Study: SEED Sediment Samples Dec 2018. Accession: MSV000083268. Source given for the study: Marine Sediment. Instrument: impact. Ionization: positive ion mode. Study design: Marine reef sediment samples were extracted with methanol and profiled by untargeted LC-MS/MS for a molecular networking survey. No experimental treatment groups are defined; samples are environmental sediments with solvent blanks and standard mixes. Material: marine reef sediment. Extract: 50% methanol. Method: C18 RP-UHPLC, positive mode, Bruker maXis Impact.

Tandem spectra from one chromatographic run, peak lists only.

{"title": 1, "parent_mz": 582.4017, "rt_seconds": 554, "peak_mz": [582.4017, 320.8636, 310.8340, 252.8766, 242.8475, 184.8870, 174.9511], "int": [10000, 561, 827, 1818, 977, 1237, 643]}

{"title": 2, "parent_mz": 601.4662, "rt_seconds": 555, "peak_mz": [601.4638, 599.3345, 598.8962, 326.8958, 264.9330, 226.9497, 200.9517, 192.9179, 190.9236, 158.9645, 90.9771, 64.9767], "int": [10000, 310, 313, 306, 331, 1008, 4871, 317, 541, 1107, 602, 352]}

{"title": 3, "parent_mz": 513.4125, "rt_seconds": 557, "peak_mz": [513.4116, 511.3655, 510.3540, 311.2910, 284.2682, 283.2632, 274.2702, 257.2645, 256.2639, 252.8770, 228.2346, 185.8894, 184.8890, 158.9633, 88.0764], "int": [10000, 118, 75, 84, 107, 1016, 75, 192, 1327, 115, 156, 127, 269, 162, 75]}

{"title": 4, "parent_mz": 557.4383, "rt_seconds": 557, "peak_mz": [557.4367, 554.8672, 284.8114, 252.8742, 226.9509, 216.9230, 184.8908, 158.9630, 90.9734, 80.9457], "int": [10000, 544, 607, 579, 2529, 2161, 1137, 2295, 1109, 565]}

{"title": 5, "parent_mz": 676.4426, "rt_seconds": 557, "peak_mz": [676.4384, 404.9100, 336.9269, 226.9504, 216.9232, 200.9520, 158.9626, 64.9764], "int": [7246, 901, 3647, 1058, 793, 10000, 1183, 461]}

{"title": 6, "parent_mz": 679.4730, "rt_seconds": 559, "peak_mz": [679.4746, 677.4597, 676.9405, 676.4349, 362.8618, 336.9265, 268.9377, 226.9503, 216.9240, 200.9524, 158.9640, 90.9771], "int": [3496, 1941, 415, 1300, 630, 3291, 410, 2585, 1595, 10000, 1055, 395]}

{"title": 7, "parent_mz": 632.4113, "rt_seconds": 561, "peak_mz": [632.4119, 629.4030, 362.8509, 294.8625, 232.9099, 227.2049, 226.9514, 226.8750, 216.9406, 200.9521, 184.8889, 158.9654, 90.9764], "int": [10000, 309, 237, 344, 180, 204, 2181, 662, 275, 180, 259, 707, 420]}

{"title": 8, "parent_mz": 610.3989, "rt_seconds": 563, "peak_mz": [610.3982, 336.9274, 294.8661, 268.9419, 226.9518, 216.9226, 200.9518, 158.9643, 90.9771, 64.9773], "int": [8447, 1311, 293, 302, 695, 764, 10000, 554, 352, 415]}

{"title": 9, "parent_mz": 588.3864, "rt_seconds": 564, "peak_mz": [588.3853, 586.0493, 320.8621, 252.8770, 227.2023, 216.9209, 200.9522, 190.9226, 184.8900, 158.9625], "int": [10000, 70, 67, 167, 134, 101, 196, 70, 148, 110]}

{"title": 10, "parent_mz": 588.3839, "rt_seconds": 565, "peak_mz": [588.3850, 320.8635, 252.8749, 227.2027, 226.9532, 216.9217, 200.9526, 190.9244, 184.8897, 158.9644, 120.9871, 90.9785], "int": [10000, 236, 364, 201, 230, 405, 657, 287, 414, 202, 119, 131]}

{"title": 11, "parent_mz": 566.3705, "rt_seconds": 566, "peak_mz": [566.3708, 563.3996, 346.7875, 312.3261, 310.3105, 284.2951, 227.9607, 227.1976, 226.9505, 226.8799, 184.8886, 158.9635, 90.9767], "int": [10000, 70, 85, 88, 58, 64, 54, 152, 864, 107, 124, 776, 181]}

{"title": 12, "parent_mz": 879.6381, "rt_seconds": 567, "peak_mz": [879.6370, 472.9084, 410.8619, 404.9127, 344.8625, 336.9268, 226.9506, 216.9193, 200.9498, 158.9633, 90.9788], "int": [10000, 1001, 769, 1952, 498, 2981, 3071, 1092, 2365, 1550, 769]}

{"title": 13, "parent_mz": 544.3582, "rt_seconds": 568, "peak_mz": [544.3572, 541.5330, 294.8640, 270.8830, 252.8759, 227.1990, 226.9527, 226.8739, 216.9224, 202.9532, 200.9530, 184.8900, 158.9652, 140.0673, 90.9778], "int": [10000, 62, 185, 56, 245, 91, 195, 152, 149, 67, 388, 235, 127, 92, 138]}

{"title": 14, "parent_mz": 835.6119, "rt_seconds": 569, "peak_mz": [835.6092, 833.5667, 446.8094, 436.8690, 430.9126, 362.9272, 326.8954, 294.9428, 232.9146, 227.9536, 226.9514, 216.9189, 200.9525, 158.9643, 90.9780], "int": [10000, 258, 284, 234, 865, 1458, 258, 350, 450, 299, 4746, 350, 418, 1615, 584]}

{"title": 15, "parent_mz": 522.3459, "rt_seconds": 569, "peak_mz": [522.3454, 320.8601, 252.8746, 218.9215, 184.8887, 158.9647, 90.9781], "int": [10000, 278, 1246, 224, 1675, 283, 256]}

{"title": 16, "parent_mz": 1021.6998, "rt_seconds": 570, "peak_mz": [1021.7010, 227.2001, 226.9530, 216.9216, 158.9647], "int": [10000, 56, 126, 53, 66]}

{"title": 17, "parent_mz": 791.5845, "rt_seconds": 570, "peak_mz": [791.5864, 516.8007, 388.8485, 362.9302, 352.8979, 320.8629, 311.9286, 310.9296, 227.9555, 226.9537, 216.9218, 200.9492, 184.8898, 158.9632, 90.9745], "int": [10000, 107, 118, 116, 109, 115, 90, 113, 89, 635, 328, 293, 109, 587, 124]}

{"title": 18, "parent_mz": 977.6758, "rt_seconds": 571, "peak_mz": [977.6748, 227.2001, 226.9511, 158.9643], "int": [10000, 62, 157, 52]}

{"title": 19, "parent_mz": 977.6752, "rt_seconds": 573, "peak_mz": [977.6748, 430.9146, 362.9283, 227.2029, 226.9520, 200.9504, 158.9650], "int": [10000, 123, 85, 65, 345, 98, 116]}

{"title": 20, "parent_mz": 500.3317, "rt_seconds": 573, "peak_mz": [500.3329, 497.3791, 252.8766, 226.9512, 184.8883, 158.9637, 90.9769], "int": [1417, 440, 2971, 8027, 3342, 10000, 4897]}

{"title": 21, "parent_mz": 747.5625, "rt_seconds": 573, "peak_mz": [747.5590, 745.5204, 744.5166, 709.3863, 540.8860, 472.9019, 420.8816, 410.8562, 404.9139, 352.8984, 336.9243, 336.8436, 320.8646, 268.8713, 226.9515, 218.9182, 216.9218, 200.9522, 158.9637, 148.9386], "int": [6963, 434, 486, 443, 429, 587, 453, 381, 1316, 529, 3447, 491, 391, 381, 3528, 673, 2871, 10000, 2681, 372]}

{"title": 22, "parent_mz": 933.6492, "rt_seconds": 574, "peak_mz": [933.6486], "int": [10000]}

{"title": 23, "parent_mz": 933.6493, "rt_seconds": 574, "peak_mz": [933.6494, 227.2019], "int": [10000, 57]}

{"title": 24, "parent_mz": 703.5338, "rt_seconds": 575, "peak_mz": [703.5334, 701.5106, 700.5026, 430.8369, 362.9263, 362.8537, 294.9376, 294.8652, 232.9045, 228.9559, 227.9534, 226.9514, 200.9522, 190.9170, 158.9641, 90.9765], "int": [10000, 188, 593, 142, 497, 251, 97, 153, 143, 117, 141, 2966, 361, 133, 1218, 129]}

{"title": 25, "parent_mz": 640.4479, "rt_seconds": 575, "peak_mz": [640.4434, 638.6042, 638.4928, 637.4662, 336.9263, 311.2903, 283.2639, 252.8798, 242.8493, 232.9093, 226.9532, 216.9206, 200.9512, 158.9622, 140.0678], "int": [10000, 522, 329, 594, 556, 1830, 2194, 351, 470, 410, 701, 744, 2629, 560, 329]}

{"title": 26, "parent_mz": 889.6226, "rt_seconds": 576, "peak_mz": [889.6229], "int": [10000]}

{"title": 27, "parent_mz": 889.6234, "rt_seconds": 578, "peak_mz": [889.6238, 226.9513], "int": [10000, 125]}

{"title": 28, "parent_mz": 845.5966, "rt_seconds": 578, "peak_mz": [845.5972], "int": [10000]}

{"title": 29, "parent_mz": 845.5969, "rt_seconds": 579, "peak_mz": [845.5972], "int": [10000]}

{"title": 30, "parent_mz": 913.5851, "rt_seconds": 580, "peak_mz": [913.5953, 911.6516, 910.6689, 909.6614, 847.6050, 846.5964, 845.5989, 845.4980, 640.7362, 572.8521, 540.8895, 472.8959, 446.9075, 404.9117, 378.9070, 368.8841, 352.8959, 336.9278, 226.9521, 216.9203, 200.9527, 158.9625], "int": [544, 839, 1423, 1337, 927, 4648, 10000, 638, 537, 853, 772, 752, 558, 1142, 558, 873, 1068, 2069, 5278, 1619, 1780, 2451]}

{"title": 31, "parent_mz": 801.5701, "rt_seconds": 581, "peak_mz": [801.5707], "int": [10000]}

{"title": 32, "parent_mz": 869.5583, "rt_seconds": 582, "peak_mz": [866.6148, 804.5792, 803.5813, 802.5723, 801.5721, 394.8835, 362.9281, 336.9248, 294.9394, 226.9511, 200.9523, 158.9645], "int": [264, 310, 1188, 4871, 10000, 272, 225, 470, 226, 1252, 613, 479]}

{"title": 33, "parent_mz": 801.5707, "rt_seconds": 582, "peak_mz": [801.5701], "int": [10000]}

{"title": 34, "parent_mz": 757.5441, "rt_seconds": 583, "peak_mz": [757.5441], "int": [10000]}

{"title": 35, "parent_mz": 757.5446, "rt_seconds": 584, "peak_mz": [757.5445], "int": [10000]}

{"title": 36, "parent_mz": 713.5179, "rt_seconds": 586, "peak_mz": [713.5178], "int": [10000]}

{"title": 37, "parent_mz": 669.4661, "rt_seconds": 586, "peak_mz": [669.4659, 378.9162, 336.9286, 328.8956, 326.9000, 311.2964, 226.9518, 218.9200, 216.9207, 200.9513, 190.9241, 158.9636, 90.9765], "int": [10000, 486, 587, 413, 864, 869, 4961, 374, 689, 4417, 845, 1685, 1039]}

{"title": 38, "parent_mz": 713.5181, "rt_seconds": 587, "peak_mz": [713.5182], "int": [10000]}

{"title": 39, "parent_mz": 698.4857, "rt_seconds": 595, "peak_mz": [698.4860, 430.9260, 368.8818, 362.9271, 362.8508, 326.9077, 294.9356, 294.8607, 226.9512, 218.9170, 200.9523, 184.8898, 158.9633, 90.9754], "int": [10000, 295, 340, 1272, 359, 295, 370, 318, 7500, 946, 1343, 385, 3923, 901]}

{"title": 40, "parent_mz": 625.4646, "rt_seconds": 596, "peak_mz": [625.4655, 623.0312, 622.0281, 558.0151, 540.0039, 477.9827, 475.9942, 455.9881, 415.9728, 393.9692, 226.9514, 218.9209, 216.9223, 200.9520, 158.9632], "int": [2043, 2910, 10000, 328, 1031, 209, 319, 241, 266, 258, 943, 204, 584, 286, 553]}

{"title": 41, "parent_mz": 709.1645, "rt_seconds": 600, "peak_mz": [709.1670, 707.4761, 707.1752, 378.9198, 368.8837, 336.9238, 310.9299, 243.9430, 232.9104, 226.9513, 216.9224, 202.9621, 200.9513, 174.9490, 158.9635, 80.9468], "int": [8311, 1681, 1198, 764, 999, 2156, 558, 661, 1371, 2878, 1246, 523, 10000, 1240, 3086, 537]}

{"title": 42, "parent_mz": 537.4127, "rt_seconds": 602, "peak_mz": [537.4129, 535.3197, 312.2980, 311.2938, 299.3103, 284.2944, 283.2625, 282.2817, 257.2663, 256.2636, 226.9504, 216.9213, 206.8922, 200.9518, 184.8919, 158.9643, 88.0761, 64.9782], "int": [10000, 76, 124, 804, 137, 321, 365, 282, 141, 750, 139, 134, 80, 2030, 115, 202, 93, 144]}

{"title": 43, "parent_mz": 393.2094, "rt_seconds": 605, "peak_mz": [393.2097, 226.9515, 158.9634, 90.9770], "int": [10000, 378, 1223, 582]}

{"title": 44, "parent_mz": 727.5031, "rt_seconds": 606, "peak_mz": [727.5077, 686.4341, 685.4297, 388.8537, 336.9269, 321.8701, 320.8626, 294.9379, 252.8762, 226.9498, 218.9220, 216.9216, 200.9518, 190.9216, 158.9633, 90.9766], "int": [10000, 411, 1072, 1058, 496, 411, 1635, 549, 902, 3845, 759, 2006, 1068, 505, 2283, 991]}

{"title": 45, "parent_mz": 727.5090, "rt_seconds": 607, "peak_mz": [727.5079, 686.4247, 685.4366, 456.8336, 388.8477, 352.9030, 336.9248, 328.8966, 320.8638, 318.8665, 252.8784, 226.9512, 218.9180, 216.9233, 200.9507, 158.9639], "int": [10000, 547, 2048, 640, 430, 640, 547, 435, 714, 381, 870, 4204, 459, 2678, 1080, 1417]}

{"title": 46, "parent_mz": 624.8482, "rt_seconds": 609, "peak_mz": [623.0300, 622.0291, 558.0132, 540.0087, 477.9903, 475.9952, 455.9891, 415.9717, 413.9779, 393.9690, 331.9540, 226.9505, 218.9207, 216.9232, 200.9510, 158.9632, 90.9767], "int": [1920, 10000, 294, 1203, 349, 271, 260, 227, 206, 377, 289, 1208, 221, 714, 206, 600, 273]}

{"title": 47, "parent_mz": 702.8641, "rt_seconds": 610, "peak_mz": [699.4764, 430.9117, 378.9115, 362.9273, 336.9292, 294.9374, 294.8613, 228.9546, 227.9565, 226.9522, 216.9246, 200.9520, 174.9530, 158.9644, 90.9778], "int": [231, 391, 217, 1669, 347, 1223, 238, 233, 608, 10000, 712, 859, 277, 3350, 1160]}

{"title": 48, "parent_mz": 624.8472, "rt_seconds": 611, "peak_mz": [623.0315, 622.0300, 540.0060, 477.9911, 475.9958, 455.9864, 226.9512, 218.9195, 216.9234, 200.9544, 158.9643, 90.9766], "int": [1853, 10000, 1000, 358, 233, 256, 1051, 306, 654, 208, 572, 220]}

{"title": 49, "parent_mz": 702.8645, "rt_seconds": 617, "peak_mz": [430.9132, 362.9270, 294.9401, 294.8643, 228.9574, 227.9551, 226.9515, 216.9225, 200.9516, 158.9637, 90.9752], "int": [674, 1616, 649, 318, 202, 408, 10000, 249, 936, 3191, 928]}

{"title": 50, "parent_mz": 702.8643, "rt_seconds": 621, "peak_mz": [430.9157, 362.9285, 294.9412, 227.9540, 226.9518, 200.9511, 158.9635, 90.9757], "int": [424, 1216, 532, 388, 10000, 786, 2842, 875]}

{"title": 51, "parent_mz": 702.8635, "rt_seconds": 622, "peak_mz": [430.9142, 362.9233, 336.9264, 294.9396, 242.9386, 227.9538, 226.9512, 216.9201, 200.9515, 158.9635, 90.9760], "int": [633, 1331, 232, 417, 214, 385, 10000, 511, 1224, 2417, 1163]}
